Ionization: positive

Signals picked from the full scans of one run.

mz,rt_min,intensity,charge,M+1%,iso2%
828.762,2.61,1.9e4,-,-,-
827.759,2.61,1.9e4,-,-,-
562.299,2.61,1.2e4,-,-,-
749.063,2.61,9.3e3,1,57,-
899.067,2.61,8.7e3,-,-,-
676.488,2.61,8.1e3,-,-,-
697.793,2.61,7.4e3,-,-,-
676.342,2.61,7.0e3,-,-,-
813.580,2.61,6.6e3,3,77,-
652.804,2.61,6.4e3,2,65,-
684.917,2.61,5.8e3,-,-,-
715.933,2.61,5.1e3,-,-,-
701.658,2.61,4.5e3,-,-,-
788.734,2.62,5.9e3,3,179,-
574.296,2.62,5.1e3,-,-,-
383.895,2.63,1.1e4,3,74,-
574.494,2.63,8.7e3,-,-,-
456.649,2.63,7.8e3,-,-,-
575.336,2.63,6.4e3,-,-,-
574.694,2.63,6.0e3,-,-,-
570.806,2.63,5.8e3,-,-,-
457.049,2.63,5.8e3,-,-,-
608.316,2.63,5.2e3,1,36,-
790.240,2.63,1.3e4,-,-,-
592.940,2.63,1.2e4,-,-,-
790.076,2.63,1.1e4,3,118,-
754.230,2.63,1.1e4,-,-,-
646.488,2.63,9.6e3,-,-,-
592.810,2.63,9.3e3,2,63,-
646.769,2.63,9.3e3,-,-,-
754.065,2.63,7.7e3,3,106,-
566.180,2.63,6.0e3,-,-,-
678.072,2.63,5.2e3,-,-,-
646.343,2.63,4.9e3,-,-,-
570.554,2.63,4.8e3,2,71,-
948.079,2.63,4.4e3,-,-,-
337.089,2.64,2.2e4,1,15,-
677.499,2.64,1.9e4,-,-,-
677.639,2.64,1.7e4,-,-,-
677.352,2.64,1.6e4,-,-,-
677.786,2.64,1.3e4,-,-,-
646.634,2.64,1.2e4,-,-,-
593.059,2.64,1.2e4,-,-,-
565.928,2.64,1.1e4,-,-,-
566.053,2.64,9.8e3,-,-,-
565.804,2.64,9.2e3,2,43,-
593.189,2.64,8.2e3,-,-,-
646.913,2.64,8.1e3,-,-,-
677.212,2.64,5.7e3,-,-,-
790.736,2.64,5.4e3,-,-,-
320.124,2.64,4.9e3,-,-,-
176.554,2.64,4.4e3,-,-,-
475.991,2.64,4.3e3,-,-,-
646.627,2.64,1.3e4,-,-,-
363.205,2.64,8.0e3,2,37,-
483.937,2.64,7.9e3,3,80,-
725.396,2.64,7.1e3,-,-,-
488.001,2.64,6.4e3,2,73,-
488.253,2.64,6.3e3,-,-,-
363.455,2.64,5.6e3,-,-,-
390.606,2.65,1.1e4,-,-,-
390.803,2.65,1.1e4,-,-,-
391.004,2.65,6.3e3,-,-,-
325.673,2.65,5.0e3,-,-,-
388.253,2.66,3.5e4,1,16,-
371.228,2.66,1.8e4,1,19,-
593.906,2.66,6.2e3,-,-,-
257.979,2.66,5.7e3,-,-,-
362.239,2.66,5.4e3,-,-,-
409.181,2.66,4.5e3,-,-,-
177.137,2.66,4.4e3,-,-,-
571.100,2.67,1.3e4,-,-,-
571.303,2.67,1.0e4,-,-,-
570.904,2.67,8.3e3,-,-,-
676.326,2.67,5.4e3,2,103,-
666.844,2.67,2.6e4,2,123,-
667.595,2.67,1.6e4,-,-,-
571.297,2.67,1.0e4,-,-,-
676.584,2.67,6.6e3,2,52,-
236.070,2.67,4.6e3,-,-,-
699.352,2.68,1.9e4,-,-,-
728.214,2.68,1.8e4,3,69,-
728.049,2.68,1.6e4,3,92,-
699.102,2.68,1.3e4,2,118,-
624.473,2.68,1.3e4,-,-,-
624.187,2.68,1.3e4,-,-,-
727.878,2.68,8.0e3,1,38,-
624.616,2.68,7.8e3,-,-,-
699.858,2.68,7.5e3,-,-,-
624.042,2.68,5.5e3,-,-,-
584.974,2.68,5.3e3,3,91,-
873.850,2.68,5.2e3,-,-,-
873.451,2.68,5.1e3,-,-,-
888.787,2.68,5.0e3,3,183,-
624.761,2.68,5.0e3,-,-,-
687.319,2.68,4.8e3,-,-,-
624.330,2.68,1.3e4,-,-,-
873.654,2.68,5.5e3,-,-,-
272.186,2.69,1.8e4,1,16,-
377.146,2.69,1.6e4,1,18,-
215.125,2.69,9.2e3,-,-,-
695.363,2.69,8.3e3,-,-,-
399.128,2.69,6.5e3,-,-,-
810.921,2.69,6.0e3,-,-,-
336.192,2.69,5.0e3,-,-,-
417.451,2.69,4.8e3,-,-,-
810.756,2.69,4.5e3,3,120,-
218.974,2.69,4.4e3,-,-,-
811.261,2.69,4.3e3,-,-,-
450.250,2.69,4.3e3,-,-,-
543.617,2.69,1.5e4,3,88,-
695.223,2.69,7.2e3,-,-,-
695.081,2.69,5.6e3,-,-,-
147.091,2.70,1.4e4,1,12,-
830.202,2.70,6.4e3,-,-,-
777.633,2.70,2.5e4,2,145,-
948.467,2.70,2.3e4,-,-,-
787.367,2.70,9.0e3,-,-,-
766.366,2.70,8.6e3,-,-,-
947.960,2.70,7.2e3,-,-,-
787.621,2.70,6.5e3,-,-,-
830.399,2.70,6.5e3,-,-,-
330.203,2.70,5.7e3,-,-,-
630.099,2.70,4.4e3,-,-,-
758.771,2.71,3.9e4,1,15,-
759.173,2.71,3.6e4,-,-,-
759.371,2.71,2.5e4,-,-,-
948.214,2.71,1.8e4,2,100,-
758.571,2.71,1.5e4,-,-,-
759.571,2.71,1.3e4,-,-,-
948.959,2.71,1.1e4,-,-,-
766.561,2.71,1.0e4,-,-,-
766.760,2.71,9.5e3,-,-,-
766.358,2.71,8.8e3,-,-,-
830.601,2.71,6.1e3,-,-,-
766.961,2.71,5.8e3,-,-,-
346.199,2.71,5.4e3,-,-,-
511.510,2.72,1.6e4,2,61,-
511.759,2.72,1.6e4,-,-,-
681.671,2.72,8.5e3,3,121,-
272.933,2.72,7.9e3,-,-,-
736.367,2.72,6.4e3,-,-,-
512.261,2.72,4.8e3,-,-,-
218.977,2.72,4.6e3,-,-,-
735.962,2.73,8.9e3,-,-,-
736.560,2.73,5.1e3,-,-,-
237.002,2.73,5.0e3,-,-,-
257.979,2.73,5.0e3,-,-,-
919.948,2.73,4.8e3,-,-,-
573.304,2.73,4.3e3,2,69,-
623.299,2.73,5.9e3,2,47,-
332.218,2.74,1.7e4,1,17,-
478.241,2.74,1.2e4,2,63,-
126.994,2.74,4.7e3,-,-,-
478.489,2.74,1.1e4,2,29,-
413.888,2.74,9.0e3,3,63,-
637.312,2.74,5.7e3,-,-,-
431.227,2.75,5.2e3,-,-,-
365.187,2.75,4.5e3,-,-,-
431.027,2.75,4.4e3,-,-,-
364.984,2.75,4.3e3,-,-,-
300.199,2.75,2.2e4,2,34,-
538.784,2.75,1.7e4,2,34,-
538.528,2.75,1.5e4,2,76,-
415.252,2.75,1.1e4,-,-,-
126.991,2.75,5.2e3,-,-,-
456.229,2.75,4.4e3,-,-,-
360.238,2.76,6.1e3,-,-,-
263.138,2.76,4.6e3,-,-,-
343.129,2.77,1.0e4,-,-,-
218.974,2.77,4.7e3,-,-,-
416.198,2.78,6.6e3,2,47,-
277.802,2.78,5.0e3,-,-,-
793.440,2.78,4.4e3,-,-,-
248.223,2.78,2.1e4,1,15,-
911.944,2.78,5.6e3,2,94,-
882.566,2.78,5.5e3,1,50,-
443.627,2.78,4.6e3,-,-,-
441.789,2.79,8.2e3,2,58,-
328.224,2.79,9.2e3,1,19,-
245.135,2.80,5.8e3,-,-,-
555.362,2.80,5.4e3,-,-,-
243.133,2.81,6.2e3,-,-,-
578.305,2.82,2.7e4,3,104,-
434.233,2.82,1.4e4,-,-,-
429.481,2.82,7.2e3,2,64,-
443.470,2.82,5.6e3,2,65,-
557.296,2.82,5.5e3,3,92,-
469.257,2.82,5.4e3,2,58,-
443.722,2.82,5.2e3,-,-,-
590.957,2.82,4.5e3,-,-,-
433.981,2.82,1.4e4,2,53,-
578.971,2.82,1.3e4,-,-,-
429.730,2.82,6.8e3,-,-,-
459.275,2.83,6.4e3,1,26,-
476.305,2.84,3.6e4,1,18,-
481.261,2.84,2.6e4,1,20,-
498.945,2.84,7.0e3,3,77,-
235.181,2.84,5.5e3,-,-,-
307.482,2.85,1.7e4,2,23,-
431.999,2.85,7.3e3,1,25,-
451.991,2.85,6.4e3,2,28,-
601.984,2.85,5.8e3,3,102,-
451.743,2.85,5.5e3,2,65,-
439.195,2.85,4.9e3,2,48,-
666.091,2.85,9.4e3,-,-,-
533.079,2.86,1.1e4,-,-,-
533.280,2.86,9.8e3,-,-,-
666.099,2.86,9.6e3,-,-,-
666.343,2.86,8.4e3,-,-,-
532.877,2.86,7.7e3,-,-,-
665.845,2.86,6.1e3,-,-,-
434.193,2.86,1.0e4,-,-,-
433.945,2.86,1.0e4,2,43,-
533.478,2.86,5.1e3,-,-,-
578.252,2.87,7.7e3,3,83,-
454.238,2.87,6.7e3,3,84,-
847.900,2.87,5.3e3,2,87,-
625.661,2.87,2.1e4,3,107,-
470.253,2.87,1.2e4,-,-,-
393.956,2.87,1.0e4,-,-,-
402.940,2.87,7.3e3,2,28,-
479.236,2.87,7.0e3,-,-,-
454.243,2.87,6.3e3,3,90,-
536.582,2.87,6.1e3,3,81,-
638.647,2.87,5.3e3,-,-,-
402.688,2.88,7.9e3,2,40,-
474.908,2.88,7.5e3,3,87,-
785.391,2.88,5.9e3,2,84,-
478.986,2.88,5.7e3,2,66,-
520.804,2.89,8.3e3,2,72,-
167.549,2.90,5.0e3,-,-,-
475.324,2.90,4.7e3,-,-,-
520.332,2.91,2.7e4,-,-,-
279.096,2.91,7.0e3,-,-,-
407.458,2.91,6.2e3,2,47,-
407.711,2.91,4.9e3,-,-,-
525.286,2.91,1.7e4,-,-,-
572.813,2.93,9.7e3,2,65,-
304.213,2.93,6.6e3,-,-,-
394.859,2.93,5.4e3,3,47,-
532.619,2.93,8.3e3,3,70,-
507.257,2.93,5.9e3,-,-,-
634.071,2.94,1.5e4,-,-,-
633.821,2.94,1.2e4,2,95,-
507.458,2.94,7.7e3,-,-,-
118.123,2.94,6.6e3,-,-,-
507.658,2.94,6.2e3,-,-,-
634.575,2.94,5.7e3,-,-,-
218.974,2.94,4.5e3,-,-,-
671.813,2.95,5.0e3,2,61,-
448.213,2.95,1.5e4,3,68,-
655.084,2.95,4.6e3,-,-,-
654.830,2.95,4.6e3,2,78,-
272.936,2.96,8.2e3,-,-,-
177.952,2.96,6.2e3,-,-,-
564.358,2.97,1.8e4,1,22,-
569.313,2.97,1.1e4,-,-,-
360.244,2.98,5.9e3,-,-,-
621.647,2.98,4.5e3,3,93,-
276.126,2.98,5.7e3,-,-,-
459.478,2.99,2.5e4,-,-,-
459.232,2.99,2.4e4,2,56,-
612.315,2.99,1.4e4,-,-,-
611.969,2.99,9.9e3,-,-,-
666.343,2.99,7.3e3,-,-,-
612.636,2.99,5.7e3,-,-,-
459.228,3.00,2.0e4,2,67,-
666.545,3.00,7.1e3,-,-,-
183.185,3.00,1.7e4,1,14,-
185.115,3.01,5.1e3,-,-,-
88.952,3.02,2.5e4,-,-,-
198.940,3.02,2.0e4,-,-,-
316.053,3.02,1.9e4,-,-,-
273.955,3.02,9.7e3,-,-,-
120.080,3.02,8.5e3,-,-,-
100.112,3.02,7.3e3,-,-,-
229.144,3.02,5.4e3,-,-,-
361.869,3.02,4.8e3,-,-,-
167.013,3.02,1.9e4,-,-,-
257.979,3.02,5.1e3,-,-,-
218.977,3.02,4.5e3,-,-,-
608.382,3.03,1.2e4,-,-,-
613.340,3.03,7.7e3,-,-,-
283.096,3.04,7.0e3,-,-,-
226.105,3.04,5.2e3,-,-,-
186.113,3.04,9.7e3,-,-,-
199.188,3.04,5.0e3,-,-,-
360.214,3.06,4.4e3,-,-,-
394.179,3.06,4.7e3,-,-,-
491.731,3.08,9.2e3,2,51,-
481.233,3.08,5.6e3,3,95,-
627.330,3.09,7.8e3,3,112,-
470.998,3.09,4.5e3,-,-,-
470.750,3.09,4.3e3,-,-,-
652.408,3.09,7.3e3,1,28,-
336.166,3.10,2.9e4,1,22,-
388.935,3.10,7.3e3,2,40,-
757.881,3.10,1.3e4,2,74,-
423.571,3.10,1.1e4,3,65,-
518.241,3.10,8.1e3,3,88,-
486.588,3.10,5.5e3,-,-,-
243.206,3.11,1.5e4,1,17,-
389.185,3.11,7.5e3,-,-,-
236.999,3.11,5.8e3,-,-,-
486.916,3.11,5.7e3,-,-,-
726.844,3.11,5.5e3,2,50,-
506.518,3.12,1.6e4,-,-,-
506.770,3.12,1.1e4,-,-,-
272.933,3.12,8.7e3,-,-,-
674.686,3.12,6.9e3,3,106,-
326.826,3.12,6.2e3,-,-,-
489.734,3.12,5.0e3,-,-,-
507.025,3.12,4.4e3,-,-,-
273.166,3.14,1.5e4,1,12,-
545.254,3.14,1.2e4,2,34,-
713.420,3.14,9.3e3,-,-,-
726.666,3.14,6.1e3,3,73,-
357.214,3.14,5.9e3,2,43,-
696.436,3.14,4.4e3,1,39,-
229.139,3.15,1.4e4,-,-,-
545.004,3.15,1.0e4,2,81,-
229.142,3.15,1.6e4,-,-,-
173.080,3.15,4.5e3,-,-,-
217.107,3.16,8.4e3,-,-,-
257.979,3.16,5.2e3,-,-,-
460.249,3.16,6.5e3,-,-,-
220.096,3.16,5.4e3,-,-,-
184.003,3.17,1.5e4,-,-,-
182.435,3.17,1.1e4,-,-,-
460.254,3.17,6.8e3,-,-,-
204.106,3.17,9.4e3,-,-,-
120.080,3.19,8.3e3,-,-,-
192.102,3.19,7.0e3,-,-,-
147.537,3.19,5.4e3,-,-,-
238.109,3.20,5.7e3,-,-,-
581.327,3.20,4.6e3,2,53,-
188.068,3.20,4.7e3,-,-,-
574.309,3.20,4.3e3,2,44,-
286.227,3.21,1.7e4,-,-,-
494.248,3.21,6.2e3,2,50,-
188.071,3.21,4.7e3,-,-,-
271.114,3.22,4.6e3,-,-,-
633.339,3.23,7.9e3,-,-,-
633.143,3.23,5.1e3,-,-,-
576.328,3.23,5.1e3,-,-,-
791.417,3.24,9.7e3,2,51,-
633.538,3.24,8.0e3,-,-,-
791.670,3.24,7.9e3,-,-,-
791.165,3.24,5.0e3,1,56,-
645.591,3.25,4.9e3,-,-,-
273.951,3.25,4.7e3,-,-,-
177.953,3.25,6.7e3,-,-,-
174.127,3.25,5.1e3,-,-,-
622.347,3.26,6.9e3,2,62,-
259.203,3.26,2.4e4,-,-,-
255.942,3.26,1.4e4,-,-,-
203.063,3.26,1.2e4,-,-,-
375.262,3.26,9.4e3,2,26,-
126.991,3.26,5.2e3,-,-,-
257.975,3.26,4.9e3,-,-,-
374.258,3.27,1.5e4,-,-,-
553.531,3.28,1.3e4,2,78,-
272.936,3.28,8.5e3,-,-,-
231.907,3.28,7.1e3,-,-,-
218.977,3.28,4.7e3,-,-,-
129.979,3.28,4.4e3,-,-,-
553.782,3.28,1.4e4,2,37,-
737.700,3.28,5.8e3,3,130,-
256.168,3.29,6.5e3,-,-,-
299.109,3.30,2.0e4,-,-,-
315.078,3.30,4.5e3,-,-,-
406.652,3.31,5.6e3,-,-,-
748.876,3.31,5.0e3,2,82,-
744.866,3.31,2.7e4,-,-,-
584.815,3.31,5.1e3,-,-,-
910.051,3.32,2.0e4,-,-,-
909.941,3.32,1.9e4,-,-,-
909.829,3.32,1.7e4,3,106,-
682.708,3.32,1.4e4,-,-,-
745.139,3.32,8.2e3,-,-,-
910.383,3.32,8.1e3,-,-,-
683.048,3.32,6.5e3,-,-,-
744.678,3.32,3.1e4,-,-,-
910.273,3.32,1.3e4,-,-,-
285.131,3.32,6.4e3,-,-,-
752.402,3.32,4.4e3,-,-,-
185.114,3.33,2.0e4,-,-,-
651.136,3.33,1.6e4,-,-,-
939.739,3.33,1.2e4,-,-,-
231.907,3.33,6.3e3,-,-,-
849.866,3.33,5.9e3,-,-,-
752.389,3.33,4.4e3,-,-,-
705.308,3.33,3.1e4,-,-,-
769.428,3.33,2.4e4,-,-,-
650.980,3.33,1.6e4,-,-,-
939.627,3.33,7.8e3,-,-,-
611.974,3.33,7.0e3,3,106,-
651.284,3.33,6.6e3,-,-,-
848.263,3.33,4.6e3,-,-,-
